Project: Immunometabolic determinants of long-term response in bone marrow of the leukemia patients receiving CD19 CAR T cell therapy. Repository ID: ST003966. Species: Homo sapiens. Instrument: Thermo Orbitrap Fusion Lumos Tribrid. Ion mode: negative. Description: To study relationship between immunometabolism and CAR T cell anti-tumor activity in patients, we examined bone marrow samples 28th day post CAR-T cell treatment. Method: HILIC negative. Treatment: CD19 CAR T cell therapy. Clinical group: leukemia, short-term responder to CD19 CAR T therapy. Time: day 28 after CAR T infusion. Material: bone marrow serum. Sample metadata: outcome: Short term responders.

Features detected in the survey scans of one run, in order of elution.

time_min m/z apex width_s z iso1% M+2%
2.31 76.970 1.2e5 22 - - -
2.31 136.991 1.1e5 66 - - -
2.31 267.160 9.8e4 12 - - -
2.31 257.046 9.4e4 3 - - -
2.31 161.036 9.1e4 14 - - -
2.31 273.134 8.5e4 6 - - -
2.31 223.061 8.5e4 4 - - -
2.31 185.963 8.0e4 33 - - -
2.32 179.038 4.5e5 23 - - -
2.32 305.216 2.4e5 21 - - -
2.32 232.979 1.4e5 9 - - -
2.32 249.186 1.0e5 15 - - -
2.32 140.976 9.9e4 3 - - -
2.32 191.056 8.6e4 21 - - -
2.32 323.169 8.4e4 8 - - -
2.33 437.085 9.9e5 7 1 23 -
2.33 94.981 7.1e5 31 - - -
2.33 340.203 5.5e5 21 - - -
2.33 220.147 4.9e5 23 - - -
2.33 351.218 3.0e5 15 - - -
2.33 246.075 2.5e5 13 2 31 -
2.33 181.051 2.5e5 18 - - -
2.33 579.351 2.3e5 22 - - -
2.33 508.341 2.1e5 43 - - -
2.33 506.325 2.0e5 45 - - -
2.33 118.992 2.0e5 45 - - -
2.33 310.239 1.6e5 8 - - -
2.33 214.965 1.5e5 16 - - -
2.33 159.066 1.3e5 20 - - -
2.33 95.952 1.2e5 17 - - -
2.33 299.186 1.2e5 16 - - -
2.33 241.108 1.2e5 12 - - -
2.33 452.279 1.2e5 18 - - -
2.33 227.165 1.1e5 21 - - -
2.33 251.096 1.1e5 14 - - -
2.33 111.031 1.1e5 22 - - -
2.33 367.192 9.9e4 7 - - -
2.33 243.124 9.5e4 15 - - -
2.33 209.155 9.5e4 10 - - -
2.33 184.052 8.8e4 17 - - -
2.33 117.932 8.3e4 29 - - -
2.33 170.082 8.2e4 13 - - -
2.34 119.017 1.3e6 33 - - -
2.34 99.926 8.0e5 70 - - -
2.34 216.078 7.9e5 25 - - -
2.34 217.042 4.8e5 18 - - -
2.34 196.994 4.7e5 14 - - -
2.34 116.932 3.7e5 55 - - -
2.34 291.200 2.9e5 18 - - -
2.34 500.279 2.9e5 25 - - -
2.34 79.957 2.2e5 38 - - -
2.34 335.223 2.1e5 16 - - -
2.34 330.005 2.0e5 11 - - -
2.34 111.009 1.9e5 22 - - -
2.34 310.174 1.9e5 18 - - -
2.34 213.113 1.8e5 16 - - -
2.34 169.073 1.7e5 9 - - -
2.34 178.295 1.6e5 4 - - -
2.34 445.114 1.5e5 7 - - -
2.34 200.129 1.4e5 14 - - -
2.34 254.961 1.4e5 13 - - -
2.34 311.185 1.3e5 14 - - -
2.34 127.999 1.1e5 5 - - -
2.34 277.144 1.1e5 37 - - -
2.34 257.140 1.1e5 10 - - -
2.34 325.202 1.1e5 13 - - -
2.34 116.035 1.1e5 17 - - -
2.34 319.231 1.1e5 18 - - -
2.34 99.045 1.1e5 13 - - -
2.34 327.191 9.9e4 17 - - -
2.34 172.098 9.6e4 5 - - -
2.34 136.040 9.4e4 12 - - -
2.34 139.015 9.3e4 14 - - -
2.34 270.207 9.1e4 12 - - -
2.34 138.971 8.8e4 46 - - -
2.34 314.928 8.4e4 3 - - -
2.34 181.087 8.4e4 5 - - -
2.34 166.059 8.2e4 8 - - -
2.34 256.192 7.7e4 3 - - -
2.34 309.154 7.7e4 3 - - -
2.34 172.958 1.2e6 13 1 8 9
2.34 163.076 9.6e5 15 1 13 -
2.34 154.948 6.7e5 21 - - -
2.34 225.060 5.5e5 13 2 20 -
2.34 118.927 4.7e5 48 - - -
2.34 232.925 4.6e5 13 - - -
2.34 228.160 4.0e5 16 - - -
2.34 265.148 4.0e5 22 - - -
2.34 162.020 3.1e5 14 - - -
2.34 277.183 3.1e5 18 - - -
2.34 476.279 2.6e5 21 - - -
2.34 147.066 2.4e5 18 - - -
2.34 256.961 2.2e5 11 - - -
2.34 146.046 2.1e5 17 - - -
2.34 312.255 2.0e5 6 - - -
2.34 299.259 1.9e5 15 - - -
2.34 154.037 1.5e5 16 - - -
2.34 215.129 1.3e5 16 - - -
2.34 112.955 9.7e4 17 - - -
2.34 138.056 9.6e4 18 - - -
